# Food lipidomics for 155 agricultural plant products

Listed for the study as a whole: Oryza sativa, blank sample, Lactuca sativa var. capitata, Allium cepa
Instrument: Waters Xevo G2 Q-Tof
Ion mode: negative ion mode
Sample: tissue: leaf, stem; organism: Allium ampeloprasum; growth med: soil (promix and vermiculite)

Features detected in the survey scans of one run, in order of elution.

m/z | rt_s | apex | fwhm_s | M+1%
694.454 | 481 | 2.8e2 | 2 | -
697.475 | 481 | 2.5e2 | 1 | -
973.808 | 481 | 5.4e2 | 2 | -
219.850 | 481 | 3.0e2 | 2 | -
199.810 | 481 | 2.4e2 | 2 | -
130.039 | 481 | 2.2e2 | 1 | -
993.781 | 482 | 2.1e2 | 2 | -
669.446 | 482 | 7.0e2 | 2 | -
127.052 | 482 | 2.8e2 | 2 | -
221.841 | 482 | 3.4e2 | 3 | -
106.042 | 482 | 2.4e2 | 5 | -
692.448 | 482 | 2.2e2 | 2 | -
485.288 | 482 | 2.5e2 | 4 | -
144.883 | 483 | 4.4e2 | 3 | -
142.883 | 483 | 3.0e2 | 3 | -
139.010 | 483 | 2.3e2 | 3 | -
219.844 | 483 | 4.1e2 | 3 | -
693.444 | 483 | 4.0e2 | 3 | -
938.534 | 484 | 5.1e2 | 2 | -
670.445 | 484 | 4.4e2 | 3 | -
871.628 | 484 | 2.3e2 | 3 | -
691.439 | 484 | 3.6e2 | 2 | -
255.822 | 484 | 2.2e2 | 4 | -
199.802 | 484 | 6.6e2 | 1 | -
696.473 | 484 | 2.8e2 | 1 | -
1448.949 | 484 | 2.4e2 | 3 | -
157.927 | 485 | 3.8e2 | 3 | -
870.633 | 485 | 4.9e2 | 1 | -
144.879 | 485 | 4.2e2 | 7 | -
769.430 | 485 | 3.2e2 | 2 | -
673.476 | 485 | 3.1e2 | 3 | -
124.050 | 485 | 2.1e2 | 3 | -
842.588 | 485 | 2.1e2 | 2 | -
221.845 | 485 | 4.2e2 | 2 | -
123.058 | 485 | 3.6e2 | 2 | -
159.980 | 486 | 3.5e2 | 2 | -
430.630 | 486 | 3.3e2 | 2 | -
697.493 | 487 | 2.9e2 | 4 | -
691.425 | 487 | 2.7e2 | 2 | -
187.941 | 487 | 2.6e2 | 4 | -
288.761 | 487 | 2.4e2 | 2 | -
693.451 | 487 | 5.9e2 | 4 | -
199.806 | 487 | 3.3e2 | 3 | -
144.923 | 487 | 3.0e2 | 3 | -
952.547 | 487 | 1.9e2 | 2 | -
113.000 | 488 | 2.4e2 | 2 | -
322.717 | 488 | 5.9e2 | 2 | -
951.499 | 488 | 2.8e2 | 1 | -
870.612 | 489 | 3.2e2 | 2 | -
239.068 | 489 | 2.2e2 | 2 | -
694.469 | 489 | 2.5e2 | 2 | -
142.884 | 489 | 4.0e2 | 2 | -
127.050 | 489 | 1.9e2 | 1 | -
697.482 | 489 | 4.3e2 | 4 | -
318.718 | 489 | 2.2e2 | 3 | -
672.476 | 490 | 4.5e2 | 2 | -
261.893 | 490 | 2.0e2 | 2 | -
199.807 | 490 | 3.6e2 | 2 | -
150.065 | 490 | 2.0e2 | 3 | -
986.820 | 490 | 1.9e2 | 3 | -
182.836 | 490 | 4.4e2 | 2 | -
101.934 | 490 | 3.4e2 | 2 | -
985.808 | 491 | 2.3e2 | 4 | -
106.038 | 491 | 2.3e2 | 3 | -
148.052 | 491 | 2.0e2 | 3 | -
136.050 | 491 | 3.5e2 | 2 | -
144.884 | 491 | 5.1e2 | 6 | -
842.592 | 491 | 2.9e2 | 2 | -
196.888 | 491 | 2.5e2 | 2 | -
142.884 | 491 | 2.4e2 | 2 | -
1003.851 | 491 | 2.1e2 | 2 | -
134.034 | 491 | 1.9e2 | 2 | -
257.815 | 492 | 2.7e2 | 2 | -
694.453 | 492 | 3.7e2 | 4 | -
106.043 | 492 | 3.1e2 | 2 | -
938.547 | 492 | 2.7e2 | 1 | -
693.456 | 492 | 4.8e2 | 4 | -
793.417 | 493 | 2.7e2 | 2 | -
231.934 | 493 | 2.4e2 | 2 | -
148.050 | 493 | 3.6e2 | 1 | -
187.941 | 493 | 5.0e2 | 1 | -
110.034 | 493 | 2.0e2 | 1 | -
696.453 | 494 | 2.4e2 | 2 | -
952.528 | 494 | 1.9e2 | 4 | -
320.705 | 494 | 4.5e2 | 2 | -
937.553 | 494 | 3.3e2 | 1 | -
975.786 | 494 | 2.6e2 | 3 | -
697.488 | 494 | 4.3e2 | 2 | -
136.052 | 494 | 2.2e2 | 2 | -
142.882 | 495 | 2.4e2 | 2 | -
322.711 | 495 | 5.6e2 | 2 | -
951.522 | 495 | 2.5e2 | 2 | -
669.456 | 496 | 6.2e2 | 2 | -
148.050 | 496 | 5.5e2 | 2 | -
123.054 | 496 | 2.6e2 | 3 | -
134.033 | 496 | 2.0e2 | 2 | -
219.846 | 496 | 5.6e2 | 2 | -
672.452 | 497 | 4.0e2 | 2 | -
106.040 | 497 | 2.1e2 | 4 | -
195.808 | 497 | 7.3e2 | 2 | -
669.443 | 498 | 5.6e2 | 3 | -
696.468 | 498 | 4.5e2 | 2 | -
221.841 | 498 | 4.0e2 | 6 | -
288.755 | 498 | 3.0e2 | 1 | -
148.051 | 498 | 2.5e2 | 2 | -
257.818 | 498 | 4.1e2 | 4 | -
870.611 | 498 | 2.5e2 | 2 | -
136.053 | 498 | 2.4e2 | 2 | -
196.882 | 498 | 2.2e2 | 2 | -
101.933 | 499 | 2.7e2 | 4 | -
159.969 | 499 | 2.5e2 | 2 | -
187.938 | 499 | 3.3e2 | 2 | -
937.546 | 499 | 4.8e2 | 2 | -
157.925 | 499 | 3.7e2 | 2 | -
320.722 | 499 | 2.4e2 | 1 | -
693.448 | 500 | 5.0e2 | 3 | -
672.477 | 500 | 3.7e2 | 3 | -
691.441 | 500 | 5.2e2 | 1 | -
322.714 | 501 | 7.1e2 | 2 | -
948.779 | 501 | 2.2e2 | 2 | -
697.471 | 501 | 4.7e2 | 3 | -
123.056 | 501 | 4.5e2 | 2 | -
952.519 | 501 | 3.0e2 | 2 | -
127.050 | 501 | 1.9e2 | 2 | -
938.531 | 502 | 5.5e2 | 1 | -
615.609 | 502 | 4.3e2 | 3 | -
691.422 | 502 | 2.5e2 | 2 | -
139.006 | 502 | 2.1e2 | 3 | -
696.477 | 502 | 5.2e2 | 2 | -
142.879 | 502 | 4.4e2 | 2 | -
221.844 | 502 | 2.6e2 | 2 | -
999.825 | 502 | 2.3e2 | 2 | -
146.876 | 503 | 1.9e2 | 2 | -
144.883 | 503 | 3.5e2 | 8 | -
107.025 | 503 | 2.7e2 | 2 | -
187.944 | 503 | 2.6e2 | 3 | -
939.553 | 503 | 2.2e2 | 3 | -
320.715 | 503 | 3.7e2 | 6 | -
673.475 | 503 | 2.5e2 | 4 | -
696.464 | 503 | 6.6e2 | 2 | -
937.536 | 503 | 5.0e2 | 2 | -
197.810 | 503 | 4.9e2 | 4 | -
124.050 | 503 | 2.0e2 | 2 | -
691.440 | 504 | 3.5e2 | 2 | -
615.601 | 504 | 3.3e2 | 2 | -
769.441 | 504 | 2.9e2 | 2 | -
697.477 | 504 | 2.8e2 | 2 | -
142.882 | 504 | 2.7e2 | 3 | -
106.041 | 504 | 2.1e2 | 4 | -
693.458 | 505 | 5.3e2 | 2 | -
112.996 | 505 | 4.7e2 | 3 | -
951.519 | 505 | 4.0e2 | 4 | -
673.489 | 505 | 2.6e2 | 3 | -
127.052 | 505 | 2.0e2 | 2 | -
1021.834 | 505 | 3.3e2 | 2 | 76
134.893 | 505 | 2.0e2 | 3 | -
324.708 | 505 | 4.6e2 | 1 | -
123.055 | 506 | 1.9e2 | 6 | -
195.810 | 506 | 4.2e2 | 5 | -
999.823 | 506 | 3.8e2 | 2 | 50
110.037 | 506 | 2.5e2 | 2 | -
224.902 | 506 | 2.3e2 | 2 | -
952.524 | 506 | 2.3e2 | 2 | -
142.885 | 506 | 2.2e2 | 2 | -
1447.970 | 507 | 2.2e2 | 2 | -
199.806 | 507 | 4.4e2 | 4 | -
159.974 | 507 | 3.4e2 | 2 | -
130.043 | 507 | 3.5e2 | 1 | -
672.466 | 507 | 6.2e2 | 2 | -
692.447 | 507 | 2.1e2 | 1 | -
937.544 | 508 | 5.7e2 | 2 | -
144.881 | 508 | 4.8e2 | 4 | -
938.529 | 508 | 4.2e2 | 4 | -
318.715 | 508 | 2.4e2 | 2 | -
187.943 | 508 | 2.4e2 | 2 | -
322.710 | 508 | 4.2e2 | 2 | -
137.029 | 509 | 2.6e2 | 2 | -
142.881 | 509 | 2.4e2 | 3 | -
669.455 | 509 | 6.4e2 | 14 | 37
754.436 | 509 | 3.2e2 | 1 | -
322.717 | 510 | 5.2e2 | 1 | -
826.553 | 510 | 5.2e2 | 2 | -
691.434 | 510 | 5.0e2 | 2 | -
134.038 | 510 | 2.2e2 | 4 | -
672.472 | 511 | 3.9e2 | 3 | -
673.480 | 511 | 3.4e2 | 1 | -
937.532 | 511 | 3.7e2 | 2 | -
195.806 | 511 | 3.6e2 | 2 | -
146.964 | 511 | 1.9e2 | 2 | -
697.471 | 511 | 4.3e2 | 4 | -
125.034 | 511 | 2.5e2 | 3 | -
938.530 | 512 | 5.0e2 | 2 | -
199.805 | 512 | 3.1e2 | 2 | -
219.845 | 512 | 5.4e2 | 2 | -
696.476 | 512 | 3.6e2 | 6 | -
187.937 | 512 | 2.0e2 | 2 | -
101.934 | 512 | 2.6e2 | 3 | -
106.039 | 512 | 3.8e2 | 1 | -
142.881 | 512 | 3.6e2 | 3 | -
320.715 | 513 | 3.5e2 | 2 | -
